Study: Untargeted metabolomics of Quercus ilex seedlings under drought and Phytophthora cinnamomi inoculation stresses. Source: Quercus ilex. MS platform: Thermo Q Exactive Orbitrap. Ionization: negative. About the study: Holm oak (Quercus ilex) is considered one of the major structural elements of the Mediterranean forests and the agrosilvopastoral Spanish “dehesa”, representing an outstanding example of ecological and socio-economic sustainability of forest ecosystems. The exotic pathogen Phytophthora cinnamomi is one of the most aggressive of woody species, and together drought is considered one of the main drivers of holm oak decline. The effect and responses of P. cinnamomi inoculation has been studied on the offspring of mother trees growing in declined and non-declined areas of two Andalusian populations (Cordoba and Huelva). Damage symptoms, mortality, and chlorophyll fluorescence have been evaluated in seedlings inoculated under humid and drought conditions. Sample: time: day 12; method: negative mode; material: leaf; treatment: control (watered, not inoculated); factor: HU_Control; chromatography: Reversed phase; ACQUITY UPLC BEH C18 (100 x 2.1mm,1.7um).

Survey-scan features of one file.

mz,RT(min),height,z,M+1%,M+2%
145.0504,3.48,9.3e5,-,-,-
359.0980,3.48,9.6e5,-,-,-
599.1162,3.49,1.9e6,-,-,-
465.1041,3.49,8.1e5,1,26,-
664.0700,3.50,6.1e6,2,64,-
78.9590,3.50,2.3e6,-,-,-
203.0560,3.51,9.1e5,-,-,-
600.1193,3.51,7.6e5,-,-,-
676.0515,3.51,8.0e5,1,58,-
865.1979,3.53,6.5e6,1,48,17
113.9887,3.53,5.9e6,-,-,-
591.1142,3.53,9.5e5,-,-,-
112.9817,3.53,2.1e6,-,-,-
112.9821,3.53,2.1e6,-,-,-
561.0648,3.54,1.9e6,1,23,8
437.1084,3.54,9.4e5,1,28,-
463.0880,3.54,3.8e6,1,23,-
509.0929,3.54,2.9e6,1,24,6
78.9589,3.54,2.5e6,-,-,-
327.0506,3.54,2.1e6,1,21,-
433.0772,3.54,1.5e6,1,25,-
479.0826,3.54,1.2e6,1,24,-
345.0611,3.54,9.5e5,1,18,-
483.0777,3.55,1.3e6,1,22,-
514.0382,3.56,5.6e6,2,53,-
745.1398,3.56,1.9e6,1,36,14
754.0910,3.56,1.3e6,2,69,-
746.0938,3.57,4.4e6,2,77,-
169.0140,3.57,3.5e6,1,8,-
686.0644,3.57,1.3e6,2,78,-
112.9814,3.57,2.1e6,-,-,-
125.0242,3.57,1.5e6,1,9,-
323.1343,3.57,9.9e5,1,19,-
100.9335,3.58,1.8e6,-,-,-
620.0720,3.58,9.0e5,2,57,-
881.1927,3.58,3.5e6,1,47,16
181.0505,3.59,3.2e6,1,10,-
343.1029,3.59,1.5e6,1,17,-
173.0089,3.60,9.4e5,-,-,-
429.1034,3.60,2.8e6,1,22,-
652.1327,3.60,9.9e5,2,84,-
383.0979,3.61,1.5e6,1,16,-
393.1763,3.61,1.8e6,1,20,-
645.1219,3.64,4.0e6,1,37,9
613.1113,3.64,4.6e6,1,33,32
691.1276,3.64,4.4e6,1,36,9
137.0242,3.64,4.3e6,1,9,-
355.0666,3.64,3.1e6,1,19,-
575.1189,3.64,2.7e6,-,-,-
695.0703,3.65,1.4e6,1,44,-
707.1606,3.65,1.2e6,1,38,14
451.1241,3.67,2.7e6,1,21,5
497.1299,3.67,7.7e5,1,28,-
395.1917,3.68,7.9e6,1,20,4
576.1264,3.68,4.8e6,2,64,-
663.1349,3.68,1.2e6,2,62,-
319.0852,3.68,1.8e6,1,17,4
725.2081,3.68,9.3e5,1,42,-
528.0357,3.69,1.5e6,2,65,-
78.9589,3.69,2.3e6,-,-,-
359.0980,3.70,1.1e6,1,15,-
751.1511,3.70,5.6e6,1,41,12
963.1749,3.70,1.6e6,1,51,19
183.0660,3.70,1.0e6,1,11,-
664.0702,3.71,7.6e6,2,70,-
982.0523,3.71,8.0e5,2,90,-
371.0979,3.72,1.4e6,1,19,-
407.0979,3.72,1.4e6,1,17,-
739.1873,3.72,1.1e6,-,-,-
113.9887,3.72,5.8e6,-,-,-
475.0333,3.72,1.2e6,2,48,-
313.0926,3.73,1.1e6,1,18,-
672.1043,3.73,8.7e5,2,70,-
652.0576,3.73,1.2e6,2,57,-
614.0600,3.73,1.1e6,2,54,-
194.9463,3.74,1.2e6,-,-,-
584.1244,3.75,2.4e6,2,56,-
383.1191,3.75,7.7e5,1,14,-
720.1585,3.75,5.8e6,2,86,-
112.9822,3.75,2.6e6,-,-,-
164.9568,3.75,2.3e6,-,-,-
112.9817,3.76,2.3e6,-,-,-
401.1085,3.76,8.6e5,1,22,-
174.9559,3.77,1.3e6,-,-,-
721.1391,3.77,1.1e6,1,48,-
483.0778,3.77,1.7e6,1,24,-
309.1188,3.78,5.0e6,1,14,-
222.0770,3.78,1.1e6,1,14,-
373.1136,3.78,8.6e5,-,-,-
113.9887,3.78,5.7e6,-,-,-
633.0729,3.78,3.8e6,1,32,8
725.1720,3.78,2.5e6,1,42,10
393.0494,3.78,1.8e6,1,18,-
316.0326,3.78,1.3e6,2,27,-
189.0767,3.78,1.1e6,-,-,-
241.0716,3.79,2.3e6,1,13,-
481.1352,3.79,1.3e6,-,-,-
728.1559,3.79,1.0e6,2,88,-
707.1610,3.79,9.4e5,1,39,13
864.1902,3.79,9.2e5,2,94,-
723.1562,3.80,1.3e6,1,40,-
591.1141,3.80,6.9e6,1,38,-
305.0664,3.80,1.2e6,-,-,-
210.0406,3.80,1.1e6,-,-,-
361.1137,3.80,9.5e5,1,19,-
393.1764,3.81,2.5e6,1,21,-
651.0507,3.81,3.5e6,2,61,-
451.2182,3.81,2.9e6,1,23,-
613.0531,3.81,2.8e6,2,59,-
447.1636,3.81,1.4e6,1,25,-
604.0681,3.81,1.1e6,-,-,-
576.1269,3.82,7.5e6,2,64,-
601.0543,3.82,1.4e6,2,73,-
346.1139,3.82,1.1e6,1,15,-
300.1085,3.82,3.3e6,1,15,-
508.1006,3.82,8.5e5,2,64,-
747.1004,3.83,6.4e6,2,67,-
110.9757,3.83,2.3e6,-,-,-
355.0666,3.84,7.9e6,1,19,-
419.0980,3.84,4.8e6,1,20,4
112.9872,3.84,3.2e6,-,-,-
417.0824,3.84,2.4e6,-,-,-
892.1381,3.84,2.0e6,2,79,-
279.0544,3.84,1.4e6,-,-,-
191.0195,3.84,3.2e6,1,8,9
371.0979,3.84,1.3e6,1,26,-
609.1250,3.84,1.1e6,-,-,-
690.1541,3.84,1.0e6,-,-,-
1017.2091,3.84,7.9e5,1,65,-
337.0825,3.85,2.4e6,-,-,-
144.9232,3.85,1.2e6,-,-,-
114.9339,3.85,1.2e6,-,-,-
313.0921,3.85,1.0e6,-,-,-
587.1365,3.85,8.5e5,-,-,-
112.9895,3.85,2.3e6,-,-,-
117.9285,3.85,1.9e6,-,-,-
751.1504,3.85,8.8e5,-,-,-
632.0613,3.85,8.8e5,-,-,-
407.0070,3.86,4.1e6,1,29,-
123.0446,3.86,2.1e6,-,-,-
165.0190,3.86,1.9e6,-,-,-
203.0712,3.86,1.4e6,-,-,-
409.0299,3.86,1.2e6,-,-,-
205.0502,3.86,9.9e5,-,-,-
100.9334,3.86,4.1e6,-,-,-
385.0324,3.86,2.7e6,1,22,-
221.0815,3.86,1.4e6,-,-,-
677.1257,3.86,1.3e6,1,40,-
179.0348,3.86,1.2e6,-,-,-
421.0230,3.86,1.2e6,1,37,-
301.1035,3.86,8.8e5,-,-,-
245.0816,3.87,7.1e6,1,16,-
869.2291,3.87,6.6e6,1,49,20
72.2693,3.87,4.5e6,-,-,-
109.0290,3.87,3.6e6,1,10,-
689.1500,3.87,3.0e6,-,-,-
125.0240,3.87,2.9e6,-,-,-
481.1342,3.87,1.8e6,1,22,-
133.0140,3.87,1.7e6,-,-,-
144.7898,3.87,1.3e6,-,-,-
615.1281,3.87,1.3e6,1,53,43
727.1925,3.87,9.3e5,-,-,-
286.7578,3.87,3.8e6,-,-,-
291.4136,3.87,3.8e6,-,-,-
572.6053,3.87,1.2e6,-,-,-
585.8063,3.87,1.2e6,-,-,-
150.0558,3.87,1.1e6,-,-,-
150.0318,3.87,9.5e5,-,-,-
323.0326,3.88,2.8e6,1,16,33
401.0546,3.88,1.7e6,-,-,-
149.0240,3.88,1.7e6,-,-,-
132.9233,3.88,1.6e6,-,-,-
121.0291,3.88,1.1e6,-,-,-
288.3909,3.88,1.1e6,-,-,-
197.0453,3.88,9.5e5,-,-,-
289.7586,3.88,8.3e5,-,-,-
465.1037,3.88,4.7e6,1,29,-
130.9440,3.88,1.6e6,-,-,-
443.0251,3.88,1.1e6,-,-,-
369.0820,3.88,7.7e5,-,-,-
463.0877,3.89,4.1e6,1,24,-
451.1240,3.89,2.4e6,1,20,-
115.9205,3.89,1.4e6,-,-,-
112.9811,3.89,1.4e6,-,-,-
203.0560,3.89,1.3e6,-,-,-
388.9963,3.89,8.9e5,-,-,-
625.1546,3.89,8.2e5,1,42,-
163.0396,3.89,4.5e6,1,10,-
746.0932,3.89,3.8e6,2,72,-
891.1324,3.89,1.9e6,2,112,-
119.0500,3.89,1.6e6,-,-,-
196.8946,3.89,1.2e6,-,-,-
455.0359,3.89,9.2e5,-,-,-
173.0452,3.89,8.8e5,-,-,-
387.0694,3.89,8.1e5,-,-,-
419.1553,3.90,1.1e6,-,-,-
333.0611,3.90,1.1e6,1,28,-
849.2025,3.90,9.3e5,1,47,-
385.1137,3.90,8.4e5,-,-,-
204.0299,3.90,8.1e5,-,-,-
